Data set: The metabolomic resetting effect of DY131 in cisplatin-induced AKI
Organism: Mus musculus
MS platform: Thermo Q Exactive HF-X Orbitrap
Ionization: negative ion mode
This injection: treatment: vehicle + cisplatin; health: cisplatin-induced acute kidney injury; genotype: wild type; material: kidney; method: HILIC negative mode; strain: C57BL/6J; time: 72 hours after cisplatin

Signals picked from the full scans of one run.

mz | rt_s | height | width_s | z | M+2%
198.089 | 292 | 4.7e4 | 5 | - | -
227.139 | 292 | 3.1e4 | 6 | - | -
233.154 | 292 | 2.7e4 | 43 | - | -
351.177 | 293 | 1.0e5 | 5 | - | -
316.116 | 293 | 6.4e4 | 4 | - | -
120.011 | 294 | 1.8e5 | 8 | - | -
172.060 | 294 | 8.0e4 | 31 | - | -
190.995 | 294 | 6.6e4 | 7 | - | -
78.958 | 294 | 5.1e4 | 4 | - | -
327.181 | 294 | 4.3e4 | 22 | - | -
162.055 | 294 | 2.6e4 | 5 | - | -
149.045 | 294 | 2.2e4 | 7 | - | -
143.070 | 295 | 5.8e4 | 54 | - | -
412.085 | 295 | 4.3e4 | 4 | - | -
145.006 | 295 | 4.0e4 | 10 | - | -
250.963 | 295 | 3.1e4 | 4 | - | -
163.017 | 295 | 2.0e4 | 6 | - | -
283.077 | 296 | 6.4e4 | 5 | - | -
150.055 | 296 | 3.2e4 | 16 | - | -
259.013 | 296 | 1.9e4 | 5 | - | -
304.097 | 297 | 1.1e5 | 6 | - | -
209.045 | 297 | 1.6e4 | 12 | - | -
230.102 | 298 | 1.0e5 | 8 | - | -
314.064 | 298 | 9.7e4 | 11 | - | -
316.061 | 298 | 2.8e4 | 9 | - | -
293.176 | 298 | 2.4e4 | 20 | - | -
106.040 | 298 | 2.1e4 | 6 | - | -
168.102 | 298 | 1.8e4 | 18 | - | -
139.025 | 299 | 1.1e5 | 6 | - | -
227.201 | 299 | 2.3e4 | 18 | - | -
341.083 | 300 | 2.5e5 | 14 | 1 | -
74.024 | 300 | 8.4e4 | 10 | - | -
135.044 | 300 | 4.2e4 | 8 | - | -
173.081 | 300 | 2.8e4 | 9 | - | -
295.227 | 300 | 1.9e4 | 25 | - | -
124.039 | 301 | 7.6e4 | 58 | - | -
134.864 | 301 | 2.3e4 | 6 | - | -
241.217 | 301 | 1.8e4 | 13 | - | -
95.024 | 302 | 6.3e4 | 7 | - | -
214.832 | 302 | 1.4e4 | 8 | - | -
181.047 | 303 | 1.4e5 | 5 | - | -
125.899 | 303 | 1.1e5 | 22 | - | -
109.051 | 304 | 5.5e4 | 18 | - | -
325.184 | 304 | 1.6e4 | 14 | - | -
123.901 | 304 | 2.5e5 | 21 | - | -
174.076 | 304 | 1.6e5 | 6 | - | -
299.072 | 304 | 1.5e5 | 8 | - | -
203.022 | 304 | 8.3e4 | 22 | - | -
129.055 | 304 | 7.8e4 | 44 | - | -
321.130 | 304 | 6.3e4 | 4 | - | -
340.125 | 304 | 3.8e4 | 4 | - | -
132.867 | 304 | 3.4e4 | 19 | - | -
282.251 | 304 | 3.3e4 | 24 | - | -
219.007 | 304 | 2.8e4 | 12 | - | -
236.077 | 304 | 2.0e4 | 5 | - | -
223.056 | 305 | 1.2e5 | 9 | - | -
272.054 | 305 | 7.0e4 | 5 | - | -
318.050 | 305 | 4.9e4 | 9 | - | -
127.896 | 305 | 4.2e4 | 20 | - | -
158.909 | 305 | 3.6e4 | 14 | - | -
214.002 | 305 | 2.6e4 | 7 | - | -
250.145 | 305 | 2.3e4 | 10 | - | -
274.050 | 305 | 2.3e4 | 6 | - | -
197.042 | 307 | 3.7e4 | 17 | - | -
154.036 | 307 | 3.6e4 | 18 | - | -
359.014 | 307 | 1.8e4 | 10 | - | -
139.025 | 308 | 1.3e5 | 5 | - | -
254.015 | 308 | 4.7e4 | 17 | - | -
185.081 | 308 | 3.5e4 | 18 | - | -
374.991 | 308 | 2.7e4 | 18 | - | -
146.965 | 309 | 1.7e5 | 16 | - | -
102.018 | 309 | 1.5e5 | 7 | - | -
174.991 | 309 | 1.0e5 | 20 | - | -
306.033 | 309 | 4.0e4 | 7 | - | -
245.043 | 309 | 2.6e4 | 6 | - | -
259.012 | 309 | 2.5e4 | 5 | - | -
82.029 | 309 | 1.7e4 | 9 | - | -
152.995 | 310 | 1.8e5 | 4 | - | -
135.030 | 310 | 1.0e5 | 11 | - | -
172.957 | 310 | 4.2e4 | 6 | - | -
244.066 | 310 | 3.6e4 | 6 | - | -
134.864 | 310 | 2.8e4 | 8 | - | -
181.071 | 311 | 2.3e5 | 7 | - | -
126.018 | 312 | 6.6e4 | 20 | - | -
212.067 | 312 | 2.9e4 | 7 | - | -
299.005 | 312 | 2.8e4 | 4 | - | -
219.976 | 312 | 1.8e4 | 5 | - | -
315.080 | 312 | 1.5e4 | 5 | - | -
144.029 | 313 | 1.8e5 | 16 | - | -
122.975 | 313 | 9.0e4 | 20 | - | -
230.102 | 313 | 5.0e4 | 5 | - | -
145.024 | 313 | 3.9e4 | 7 | - | -
369.121 | 313 | 3.6e4 | 5 | - | -
82.953 | 313 | 3.6e4 | 10 | - | -
245.992 | 313 | 2.4e4 | 8 | - | -
304.122 | 314 | 1.2e5 | 4 | - | -
114.018 | 314 | 7.7e4 | 54 | - | -
263.077 | 314 | 6.1e4 | 4 | - | -
191.019 | 314 | 3.3e4 | 17 | - | -
88.003 | 315 | 1.7e5 | 15 | - | -
365.085 | 315 | 1.4e5 | 6 | - | -
366.108 | 315 | 9.9e4 | 4 | - | -
78.958 | 315 | 6.6e4 | 9 | - | -
411.983 | 316 | 1.9e5 | 7 | - | -
169.061 | 316 | 8.5e4 | 7 | - | -
229.082 | 316 | 6.5e4 | 8 | - | -
206.010 | 317 | 7.8e4 | 6 | - | -
156.066 | 317 | 3.8e4 | 41 | - | -
624.064 | 317 | 2.6e5 | 4 | - | -
749.079 | 317 | 2.3e5 | 5 | - | -
106.980 | 317 | 1.9e5 | 4 | - | -
281.996 | 317 | 1.8e5 | 6 | - | -
81.952 | 317 | 1.2e5 | 4 | - | -
94.979 | 317 | 8.0e4 | 16 | - | -
279.233 | 318 | 1.7e5 | 125 | - | -
346.989 | 318 | 6.6e4 | 5 | - | -
173.081 | 318 | 5.8e4 | 12 | - | -
256.236 | 319 | 6.9e4 | 88 | - | -
80.964 | 319 | 2.9e4 | 16 | - | -
286.977 | 320 | 6.0e4 | 9 | - | -
359.050 | 320 | 4.6e4 | 6 | - | -
271.004 | 321 | 2.8e5 | 9 | - | -
120.037 | 321 | 1.2e5 | 343 | - | -
165.055 | 321 | 3.6e4 | 10 | - | -
260.023 | 322 | 2.2e5 | 4 | - | -
122.975 | 322 | 8.0e4 | 8 | - | -
210.038 | 322 | 5.5e4 | 5 | - | -
123.901 | 323 | 1.9e5 | 11 | - | -
279.060 | 323 | 1.8e5 | 4 | - | -
366.108 | 323 | 1.3e5 | 7 | - | -
286.024 | 323 | 9.4e4 | 5 | - | -
364.091 | 323 | 6.5e4 | 6 | - | -
296.134 | 324 | 1.7e5 | 4 | - | -
85.028 | 324 | 1.4e5 | 13 | - | -
110.024 | 324 | 7.1e4 | 87 | - | -
192.032 | 324 | 5.7e4 | 8 | - | -
94.029 | 324 | 4.9e4 | 15 | - | -
427.125 | 324 | 3.7e4 | 5 | - | -
311.168 | 324 | 3.4e4 | 6 | - | -
104.042 | 324 | 2.5e4 | 10 | - | -
143.034 | 325 | 1.8e5 | 16 | - | -
149.044 | 325 | 1.3e5 | 5 | - | -
105.018 | 325 | 1.2e5 | 21 | - | -
71.013 | 325 | 9.1e4 | 14 | - | -
182.031 | 325 | 8.7e4 | 9 | - | -
133.013 | 325 | 4.3e4 | 7 | - | -
221.066 | 325 | 3.9e4 | 10 | - | -
198.074 | 325 | 3.5e4 | 4 | - | -
158.909 | 325 | 3.1e4 | 9 | - | -
204.087 | 326 | 1.8e5 | 5 | - | -
302.072 | 326 | 8.2e4 | 6 | - | -
178.050 | 326 | 6.9e4 | 96 | - | -
177.039 | 326 | 6.7e4 | 14 | - | -
323.098 | 326 | 5.2e4 | 8 | - | -
275.054 | 326 | 4.5e4 | 3 | - | -
350.108 | 326 | 2.4e4 | 6 | - | -
232.027 | 326 | 2.1e4 | 6 | - | -
269.212 | 326 | 2.1e4 | 6 | - | -
102.018 | 327 | 6.6e4 | 9 | - | -
208.984 | 327 | 5.2e4 | 9 | - | -
159.029 | 327 | 4.9e4 | 5 | - | -
191.019 | 327 | 4.0e4 | 11 | - | -
172.097 | 327 | 2.5e4 | 8 | - | -
74.024 | 327 | 2.0e4 | 8 | - | -
132.867 | 328 | 2.5e4 | 6 | - | -
93.033 | 328 | 2.1e4 | 7 | - | -
132.029 | 328 | 6.1e4 | 5 | - | -
327.181 | 328 | 3.6e4 | 14 | - | -
127.896 | 328 | 2.9e4 | 6 | - | -
207.063 | 328 | 2.6e4 | 9 | - | -
170.045 | 328 | 2.3e4 | 9 | - | -
229.082 | 329 | 1.6e5 | 15 | - | -
150.041 | 329 | 1.1e5 | 12 | - | -
196.001 | 329 | 7.8e4 | 11 | - | -
174.991 | 329 | 7.0e4 | 10 | - | -
96.968 | 329 | 6.3e4 | 6 | - | -
315.081 | 329 | 5.9e4 | 7 | - | -
166.050 | 329 | 5.8e4 | 14 | - | -
341.083 | 329 | 5.6e4 | 13 | - | -
143.070 | 329 | 4.7e4 | 4 | - | -
308.044 | 329 | 4.6e4 | 5 | - | -
254.014 | 329 | 4.4e4 | 6 | - | -
206.154 | 329 | 4.3e4 | 15 | - | -
197.042 | 329 | 3.0e4 | 4 | - | -
190.036 | 329 | 3.0e4 | 8 | - | -
118.040 | 329 | 2.7e4 | 6 | - | -
284.267 | 329 | 2.5e4 | 7 | - | -
146.965 | 330 | 1.9e5 | 7 | - | -
199.968 | 330 | 1.0e5 | 6 | - | -
95.024 | 330 | 6.6e4 | 5 | - | -
237.090 | 330 | 5.3e4 | 6 | - | -
167.012 | 330 | 4.8e4 | 10 | - | -
287.052 | 331 | 6.8e4 | 5 | - | -
234.975 | 331 | 1.7e4 | 6 | - | -
337.044 | 332 | 2.1e5 | 4 | - | -
309.170 | 332 | 3.9e4 | 8 | - | -
360.071 | 333 | 2.7e5 | 4 | - | -
283.068 | 333 | 6.1e4 | 4 | - | -
109.051 | 334 | 1.2e5 | 3 | - | -
126.030 | 334 | 6.3e4 | 40 | - | -
